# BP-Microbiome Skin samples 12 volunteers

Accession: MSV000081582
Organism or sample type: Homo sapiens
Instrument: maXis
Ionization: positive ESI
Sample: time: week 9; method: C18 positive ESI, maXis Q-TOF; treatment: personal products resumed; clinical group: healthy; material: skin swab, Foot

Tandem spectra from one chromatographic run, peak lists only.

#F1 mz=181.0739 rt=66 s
strong (>30%): 97.971 113.961 141.961 148.981 159.967 160.958 181.073
medium (5-30%): 95.047 95.971 107.086 115.963 121.030 139.964 151.136 156.138 157.974 161.135 163.941 166.058 177.979

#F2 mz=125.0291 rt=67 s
strong (>30%): 101.532 107.049
medium (5-30%): 93.166
weak (<5%): 77.217 90.963 110.656

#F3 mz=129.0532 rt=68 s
strong (>30%): 84.043 110.959 111.044

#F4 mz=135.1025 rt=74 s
strong (>30%): 89.062 99.948 116.967 117.057 135.103

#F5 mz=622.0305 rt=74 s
strong (>30%): 126.039 184.968 236.988 245.946 248.916 283.151 457.986 471.161 477.165 519.881 539.425 591.142 622.028
medium (5-30%): 203.067 242.058 268.729 353.889 378.970 412.025 413.977 418.983 509.028 587.021
weak (<5%): 268.126 357.342 523.682

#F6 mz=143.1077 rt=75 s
strong (>30%): 84.961 84.968 107.086 111.039 125.100 143.109
medium (5-30%): 88.905 90.906 115.969

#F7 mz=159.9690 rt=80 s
strong (>30%): 95.085 97.061 99.041 108.958 113.961 114.096 130.961 132.085 133.044 134.022 141.959 142.094 145.083 159.972
medium (5-30%): 125.095 153.972

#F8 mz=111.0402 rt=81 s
strong (>30%): 74.973 87.002 92.946 99.057 100.093

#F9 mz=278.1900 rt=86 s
strong (>30%): 91.052 95.993 115.053 117.070 191.085 195.135 204.097 204.935 221.120 233.129 243.132 274.890
medium (5-30%): 161.138 171.047

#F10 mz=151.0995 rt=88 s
strong (>30%): 89.059 111.033 134.961 134.984 135.102
medium (5-30%): 106.994 115.963 133.089

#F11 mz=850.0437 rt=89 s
strong (>30%): 655.970 807.996 850.040
medium (5-30%): 193.998 212.914 227.080 236.963 247.933 249.899 250.069 270.933 283.034 289.830 297.927 319.073 339.158 348.963 416.967 431.932 460.982 472.963 523.950 563.980 564.976 577.882 585.933 597.126 645.125 675.996 698.915 756.099 758.079 791.080 807.180 808.129 809.005

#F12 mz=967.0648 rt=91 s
strong (>30%): 417.873 431.944 565.969 675.109 750.060 856.581 922.018 923.980
medium (5-30%): 245.936 250.066 413.087 451.952 474.888 480.968 492.961 495.874 521.936 566.952 623.894 633.094 640.221 683.087 730.959 748.950 778.322 789.985 799.944 837.822 922.132 923.006

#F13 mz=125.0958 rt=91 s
strong (>30%): 106.007 125.098
medium (5-30%): 108.047
weak (<5%): 118.046

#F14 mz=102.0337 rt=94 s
strong (>30%): 84.962 85.028 88.022 97.026
weak (<5%): 92.015

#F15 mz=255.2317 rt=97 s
strong (>30%): 149.061 163.077 167.138 213.004 238.118 239.120 239.152 255.235
medium (5-30%): 113.840

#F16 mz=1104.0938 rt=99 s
strong (>30%): 183.098
medium (5-30%): 181.093 182.084 184.099 383.095 412.098 598.735 627.838 665.352 722.963 745.695 746.868 749.903 815.850 842.501 861.341 897.935 899.950 923.461 943.990 961.782 982.683 1016.774 1023.962 1045.255 1098.436
weak (<5%): 249.054

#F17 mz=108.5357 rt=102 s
strong (>30%): 86.005 87.005 89.963 96.010 105.014

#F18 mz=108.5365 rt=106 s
strong (>30%): 97.514 98.512
medium (5-30%): 87.003 90.948 99.107

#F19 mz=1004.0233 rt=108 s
strong (>30%): 177.100 436.027 943.991
medium (5-30%): 84.911 195.060 471.912 517.332 519.034 607.812 619.918 697.355 713.012 772.918 776.814 789.984 808.004 847.077 886.948 892.754 894.709 896.893 898.858 901.990 908.929 942.771 944.462 944.975 945.030 954.023 958.424 962.595

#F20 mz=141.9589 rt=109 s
strong (>30%): 83.047 97.067 102.029 107.016 125.099

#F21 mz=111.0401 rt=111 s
strong (>30%): 87.001 88.022 96.010 96.977 97.051 98.980 99.013 100.948
medium (5-30%): 98.996

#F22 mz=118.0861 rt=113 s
strong (>30%): 118.087
medium (5-30%): 88.916

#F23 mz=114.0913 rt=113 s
strong (>30%): 96.119 114.091

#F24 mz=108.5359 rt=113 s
strong (>30%): 86.005 87.007 96.006 98.015 99.029 100.972

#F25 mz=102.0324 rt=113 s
strong (>30%): 78.914 79.020 84.955 88.024 97.029 100.031

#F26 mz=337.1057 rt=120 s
strong (>30%): 151.041 151.095 204.083 211.198 286.113 288.127 306.668 320.214 321.161 337.110
medium (5-30%): 136.074 139.107 158.092 164.925 173.088 225.117 318.278 319.276 335.216

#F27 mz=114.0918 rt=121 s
strong (>30%): 114.092
medium (5-30%): 97.065

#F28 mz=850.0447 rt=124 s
strong (>30%): 721.226 758.140 807.996
medium (5-30%): 227.923 256.966 275.022 284.062 299.931 318.917 319.940 320.915 328.963 386.961 412.922 428.974 432.940 451.952 462.079 466.028 477.096 503.014 543.960 583.986 621.790 635.968 647.991 656.969 666.932 675.972 676.980 701.003 746.281 775.153 776.360 809.000 850.036

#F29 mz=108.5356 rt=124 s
strong (>30%): 86.010 90.946 96.008

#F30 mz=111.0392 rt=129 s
strong (>30%): 77.998 86.901 99.016
medium (5-30%): 85.107 88.022

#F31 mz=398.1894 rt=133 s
strong (>30%): 88.976 102.057 167.070 187.097 191.066 197.106 203.061 231.064 234.080 260.114 261.077 277.063 313.199 318.104 337.173 345.128 352.190 352.888 353.186 359.008 364.244 376.039 379.671 398.188
medium (5-30%): 176.101 210.047 221.058 263.169 281.115 283.121 298.174 331.155 351.068 357.195 364.162 366.703

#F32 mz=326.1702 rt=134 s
strong (>30%): 239.150 253.162 262.157 280.173 281.163 291.186
medium (5-30%): 152.078 156.068 159.078 166.073 171.104 173.130 185.168 219.205 236.184 251.161 265.078 265.107 268.272 282.182 289.167 290.209 295.083 299.146 307.037 307.159 308.257 310.145
weak (<5%): 139.964

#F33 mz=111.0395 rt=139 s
strong (>30%): 87.003 87.892 88.022 88.035 91.026 99.015 100.013 108.012

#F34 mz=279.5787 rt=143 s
strong (>30%): 87.047 98.954 99.993 105.072 127.039 131.070 147.080 149.027 167.082 169.125 177.057 189.109 199.112 204.094 216.003 218.109 219.117 228.999 233.129 234.132 238.020 238.152 240.132 243.157 245.142 258.044 259.073 261.138 262.225 263.091 277.013
medium (5-30%): 232.259

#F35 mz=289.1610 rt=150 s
strong (>30%): 98.974 198.073 221.102 249.020 252.179 261.096 271.067 271.111 289.163
medium (5-30%): 113.965 156.078 203.030 214.114 226.087 235.106 237.107 251.009 253.143 254.905 270.125 270.181 271.008 273.139 287.153
weak (<5%): 183.177 229.266 231.015

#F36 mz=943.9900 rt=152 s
strong (>30%): 123.046 168.098 213.086 230.116 232.056 268.165 289.100 291.081 293.214 331.154 384.104 386.922 429.180 467.054 477.222 514.078 519.093 547.205 577.175 598.988 605.227 608.204 624.237 642.668 651.244 724.995 803.969 805.283 824.286 830.319 853.163 874.471 901.173 914.235 941.489 941.880

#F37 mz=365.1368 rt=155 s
strong (>30%): 103.040 115.097 120.079 140.065 149.056 192.098 207.018 207.064 207.107 225.099 235.116 237.083 239.236 241.131 255.079 259.051 275.150 285.061 289.208 304.080 312.119 333.144 356.260 363.169 363.195 365.136
medium (5-30%): 173.122 232.935 295.025 330.194 348.120 363.180
weak (<5%): 279.823

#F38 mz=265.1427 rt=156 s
strong (>30%): 111.045 123.084 147.044 153.130 164.109 191.927 201.128 213.110 227.104 231.124 265.139
medium (5-30%): 87.098 192.043 194.084

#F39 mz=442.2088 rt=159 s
strong (>30%): 217.123 227.108 245.119 263.127
medium (5-30%): 86.093 106.048 120.090 129.072 129.102 131.090 145.100 149.095 155.091 166.064 168.096 169.098 171.121 172.114 173.135 176.122 181.102 182.105 185.097 185.133 193.080 195.099 199.114 201.128 211.065 215.043 228.106 265.139 315.168 389.162 408.719 425.195

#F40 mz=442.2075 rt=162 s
strong (>30%): 181.107 199.110 217.119 263.123 439.517
medium (5-30%): 106.048 127.093 137.054 139.079 149.090 152.879 155.081 156.099 157.101 165.068 171.114 175.077 211.027 218.121 228.112 233.175 245.115 263.192 264.137 278.087 287.156 295.035 298.094 303.059 342.141 365.102 366.053 372.144 381.999 417.195 440.038
